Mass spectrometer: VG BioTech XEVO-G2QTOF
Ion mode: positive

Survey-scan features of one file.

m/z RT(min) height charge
570.257 4.83 2.9e2 -
572.271 4.83 1.9e2 -
591.275 4.83 1.3e2 -
690.229 4.84 2.6e2 -
579.384 4.84 2.5e2 -
837.268 4.84 2.2e2 -
155.109 4.84 1.2e2 -
565.217 4.85 3.9e2 -
207.158 4.85 3.3e2 -
449.116 4.85 1.7e2 -
607.169 4.85 1.1e2 -
128.950 4.85 2.1e2 -
630.200 4.85 1.7e2 1
431.323 4.85 1.4e2 -
169.973 4.86 1.9e2 -
577.382 4.86 1.9e2 -
141.957 4.86 1.1e2 -
197.117 4.87 1.2e2 -
592.285 4.87 3.7e2 -
817.282 4.87 1.4e2 -
820.275 4.87 1.1e2 -
158.005 4.87 1.1e2 -
1179.572 4.87 1.0e2 -
602.244 4.88 1.2e2 -
742.440 4.88 2.7e2 -
169.120 4.88 1.1e2 -
1181.598 4.88 3.4e2 -
649.203 4.88 3.4e2 -
627.174 4.88 2.4e2 -
182.985 4.88 2.2e2 -
887.502 4.88 1.6e2 -
581.200 4.88 1.0e2 -
611.179 4.89 2.6e2 -
595.390 4.90 1.7e2 -
591.158 4.90 1.4e2 -
435.370 4.90 1.1e2 -
439.191 4.91 2.5e2 -
501.207 4.91 1.3e2 -
742.417 4.91 1.2e2 -
578.390 4.91 1.1e2 -
191.147 4.92 2.5e2 -
213.148 4.93 2.3e2 -
483.205 4.93 2.2e2 -
163.036 4.93 2.2e2 -
529.203 4.93 1.9e2 -
1197.606 4.93 3.2e2 1
593.169 4.93 1.9e2 -
611.192 4.93 1.4e2 -
618.237 4.93 1.1e2 -
139.110 4.93 1.1e2 -
743.460 4.94 2.2e2 -
199.990 4.94 1.6e2 -
1033.518 4.94 1.5e2 -
818.288 4.94 1.1e2 -
112.018 4.94 3.6e2 -
350.149 4.94 1.3e2 -
1065.540 4.95 1.8e2 -
89.506 4.98 1.8e2 -
154.988 4.98 1.7e2 -
1065.556 4.98 1.2e2 -
835.257 4.98 1.8e2 -
1197.593 4.99 3.8e2 -
130.969 4.99 1.7e2 -
1037.519 4.99 1.5e2 -
90.506 5.00 1.4e2 -
169.976 5.01 2.9e2 -
186.955 5.01 2.1e2 -
156.966 5.01 1.5e2 -
607.161 5.01 1.2e2 -
546.243 5.01 1.1e2 -
128.948 5.01 1.8e2 -
587.246 5.01 1.5e2 -
1037.560 5.01 1.4e2 -
89.504 5.01 1.2e2 -
806.304 5.01 1.7e2 -
110.519 5.02 1.1e2 -
739.432 5.02 4.0e2 -
1049.545 5.02 2.9e2 -
169.123 5.02 1.6e2 -
171.152 5.02 1.5e2 -
137.097 5.02 1.2e2 -
585.226 5.02 1.1e2 -
163.040 5.02 1.8e2 -
171.993 5.02 1.8e2 -
806.318 5.02 1.8e2 -
610.161 5.02 1.4e2 -
111.521 5.02 1.2e2 -
509.187 5.02 3.2e2 -
171.146 5.02 2.4e2 -
578.370 5.02 2.2e2 -
158.003 5.02 1.3e2 -
182.990 5.02 1.2e2 -
417.341 5.02 1.1e2 -
610.174 5.02 1.1e2 -
1049.575 5.02 1.1e2 -
195.134 5.02 1.1e2 -
188.962 5.03 1.1e2 -
223.989 5.03 1.1e2 -
154.990 5.04 1.6e2 -
586.245 5.04 1.3e2 -
